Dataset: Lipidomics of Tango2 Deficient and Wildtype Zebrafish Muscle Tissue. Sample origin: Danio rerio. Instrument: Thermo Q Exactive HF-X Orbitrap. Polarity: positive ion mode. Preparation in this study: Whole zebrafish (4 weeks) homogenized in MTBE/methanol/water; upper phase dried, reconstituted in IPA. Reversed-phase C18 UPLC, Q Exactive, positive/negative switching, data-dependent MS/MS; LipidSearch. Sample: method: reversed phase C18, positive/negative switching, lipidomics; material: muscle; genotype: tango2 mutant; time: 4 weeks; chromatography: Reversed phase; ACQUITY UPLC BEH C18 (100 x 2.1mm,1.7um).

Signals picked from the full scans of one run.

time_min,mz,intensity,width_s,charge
11.71,787.6710,3.1e7,6,-
11.71,849.6901,1.3e7,6,-
11.71,693.5824,1.2e7,6,-
11.71,586.5560,1.1e7,6,-
11.71,663.5757,9.1e6,6,-
11.71,615.5350,8.6e6,7,-
11.71,648.6285,8.6e6,7,-
11.71,1101.7779,8.1e6,9,-
11.71,756.6358,7.0e6,9,1
11.71,1119.7886,7.0e6,6,-
11.71,757.5973,6.2e6,5,-
11.71,379.2845,5.6e6,5,-
11.71,826.5741,4.1e6,10,-
11.73,852.6474,4.7e7,8,1
11.73,361.2739,3.6e7,6,1
11.73,310.3106,3.6e7,8,1
11.73,282.2793,2.9e7,8,1
11.73,639.5712,1.5e7,14,1
11.73,836.6557,1.3e7,8,-
11.73,389.3057,1.1e7,8,-
11.73,281.2953,9.6e6,8,-
11.73,819.6362,9.3e6,5,-
11.73,309.3267,9.1e6,8,-
11.73,563.5598,9.1e6,14,-
11.73,1578.2512,8.8e6,6,-
11.73,614.5869,8.3e6,9,-
11.73,840.5767,7.7e6,30,-
11.73,278.2845,7.6e6,6,-
11.73,697.5761,7.0e6,9,-
11.73,587.5496,6.5e6,6,-
11.73,369.3366,6.2e6,6,-
11.73,629.5125,4.7e6,13,-
11.75,824.6140,3.1e7,10,1
11.75,807.5731,2.4e7,65,-
11.75,832.5860,1.6e7,65,-
11.75,887.5684,1.5e7,6,-
11.75,714.6047,9.3e6,5,-
11.75,976.6786,8.5e6,5,-
11.75,1590.2460,8.3e6,6,-
11.75,1605.2649,7.5e6,5,-
11.75,836.6962,6.4e6,10,-
11.75,1575.2702,5.4e6,8,-
11.75,550.5564,4.3e6,5,-
11.75,1132.3150,3.9e6,28,-
11.75,922.6941,3.7e6,5,-
11.75,1592.2537,3.7e6,14,-
11.77,813.6861,6.7e7,8,1
11.77,761.6554,5.6e7,5,1
11.77,1022.7494,1.5e7,8,-
11.77,906.7230,1.4e7,23,1
11.77,1006.7242,1.3e7,6,1
11.77,831.6331,1.3e7,5,-
11.77,821.6545,1.1e7,5,-
11.77,938.6598,9.7e6,6,1
11.77,914.6957,9.1e6,8,-
11.77,848.6177,8.0e6,10,1
11.77,742.5736,7.9e6,16,-
11.77,794.6515,7.9e6,14,-
11.77,593.5501,6.1e6,20,-
11.77,834.6430,4.3e6,9,-
11.77,296.2949,3.8e6,6,-
11.79,805.6802,5.6e7,8,1
11.79,995.7301,4.7e7,9,-
11.79,889.7194,2.5e7,6,-
11.79,806.6072,2.2e7,8,1
11.79,612.5928,1.1e7,6,-
11.79,1311.8541,6.6e6,6,1
11.79,565.4261,5.0e6,5,-
11.81,824.6553,3.7e7,5,-
11.81,810.6818,3.1e7,6,-
11.81,641.5508,3.0e7,6,-
11.81,682.6343,2.9e7,8,1
11.81,942.6949,2.4e7,6,1
11.81,850.6684,2.4e7,8,1
11.81,664.6245,2.1e7,8,1
11.81,856.6400,1.7e7,6,1
11.81,844.6886,1.6e7,8,1
11.81,681.5820,1.4e7,8,1
11.81,829.6156,8.3e6,5,-
11.81,611.5405,5.8e6,6,-
11.81,711.5546,5.8e6,6,-
11.81,646.6121,4.7e6,5,-
11.84,689.5710,8.2e7,6,1
11.84,663.5553,6.5e7,6,1
11.84,944.7066,5.1e7,8,1
11.84,768.6356,4.0e7,8,1
11.84,822.6002,2.9e7,8,1
11.84,782.6051,2.9e7,8,1
11.84,795.6376,2.5e7,6,-
11.84,641.5865,1.4e7,6,-
11.84,808.6281,1.4e7,13,1
11.84,333.2789,1.3e7,6,-
11.84,779.6627,1.2e7,9,-
11.84,903.5633,1.0e7,5,1
11.84,606.5826,9.8e6,11,1
11.84,755.6441,9.6e6,6,-
11.84,1562.2528,8.6e6,6,1
11.84,588.5729,7.9e6,14,-
11.84,685.5377,5.8e6,5,-
11.84,770.6050,5.6e6,10,-
11.84,1577.2694,5.5e6,8,-
11.84,1561.2581,4.0e6,6,-
11.86,657.5821,5.3e7,8,1
11.86,796.6186,4.2e7,8,1
11.86,1548.2767,3.4e7,5,1
11.86,407.3157,2.5e7,8,1
11.86,820.5843,1.9e7,11,-
11.86,1572.2415,1.4e7,5,-
11.86,487.2823,1.3e7,8,-
11.86,1596.1938,1.1e7,5,-
11.86,780.6425,1.0e7,6,1
11.86,351.2895,5.0e6,5,-
11.88,800.6563,6.6e7,8,1
11.88,818.6723,5.0e7,5,1
11.88,638.6085,4.7e7,8,1
11.88,562.5560,2.0e7,6,-
11.88,668.6188,1.1e7,9,1
11.88,698.2555,5.9e6,5,-
11.88,650.5723,4.5e6,16,-
11.88,621.6010,3.8e6,10,-
11.88,1115.7932,3.7e6,6,-
11.90,671.5613,4.3e7,8,1
11.90,688.5882,3.4e7,8,-
11.90,970.7248,2.8e7,6,1
11.90,269.2265,2.3e7,6,1
11.90,887.5683,1.6e7,6,1
11.90,693.5434,1.3e7,6,1
11.90,943.7423,1.3e7,15,-
11.90,956.7354,1.2e7,22,1
11.90,968.7080,9.7e6,9,1
11.90,666.6389,8.2e6,6,-
11.90,683.5996,5.9e6,20,-
11.90,835.6866,4.7e6,8,-
11.90,1006.7486,4.2e6,5,-
11.92,845.7115,7.6e7,8,1
11.92,627.5346,7.5e7,6,1
11.92,361.2739,7.1e7,6,1
11.92,794.6873,4.4e7,6,1
11.92,287.2370,2.9e7,6,1
11.92,683.5012,2.8e7,6,1
11.92,909.7386,2.2e7,13,-
11.92,359.2582,2.0e7,6,1
11.92,632.6346,1.4e7,5,-
11.92,642.5543,1.4e7,13,-
11.92,595.4727,1.3e7,11,-
11.92,910.6906,9.1e6,8,1
11.92,592.5667,6.2e6,5,-
11.92,1265.8475,6.2e6,5,1
11.92,614.4887,5.0e6,5,-
11.92,863.6746,4.6e6,5,-
11.92,607.3915,4.5e6,26,-
11.92,862.6717,4.4e6,8,-
11.92,889.6854,4.4e6,8,-
11.94,387.2895,6.0e7,6,1
11.94,878.6633,5.8e7,9,1
11.94,619.5660,3.1e7,9,1
11.94,586.5411,2.3e7,6,1
11.94,663.4541,1.9e7,14,1
11.94,621.5459,1.9e7,6,1
11.94,874.6316,1.5e7,6,1
11.94,633.5449,1.5e7,8,1
11.94,595.5297,1.4e7,6,-
11.94,601.5413,1.2e7,5,1
11.94,884.6740,1.0e7,10,1
11.94,979.7592,6.9e6,17,1
11.94,851.7077,6.8e6,13,-
11.94,963.7652,6.2e6,18,1
11.94,953.7468,5.4e6,20,-
11.94,897.6917,5.0e6,25,1
11.94,930.7755,4.9e6,6,-
11.94,945.7579,4.8e6,6,1
11.94,924.7258,4.8e6,29,-
11.94,856.7084,4.4e6,6,1
11.94,905.7240,4.3e6,5,-
11.94,963.9077,3.8e6,18,-
11.94,776.5584,3.8e6,5,-
11.94,650.5219,3.6e6,10,-
11.96,643.5278,7.7e7,8,1
11.96,994.7256,6.5e7,10,-
11.96,589.5554,4.1e7,6,1
11.96,704.5583,3.7e7,6,1
11.96,880.6756,3.5e7,14,1
11.96,591.4966,2.6e7,6,1
11.96,782.5692,2.2e7,65,1
11.96,633.4855,2.1e7,6,-
11.96,932.7376,1.7e7,18,-
11.96,996.7329,1.6e7,9,1
11.96,882.7208,1.4e7,27,1
11.96,752.5579,1.4e7,6,1
11.96,659.5011,1.3e7,8,1
11.96,640.6249,1.3e7,6,-
11.96,982.7480,1.2e7,19,1
11.96,644.5625,1.0e7,6,-
11.96,311.2579,9.0e6,8,-
11.96,1212.0365,7.9e6,5,-
11.96,622.6135,7.5e6,8,-
11.96,265.2527,7.0e6,5,-
11.96,937.7495,5.8e6,10,1
11.96,847.6800,5.2e6,43,-
11.96,804.5542,4.4e6,24,-
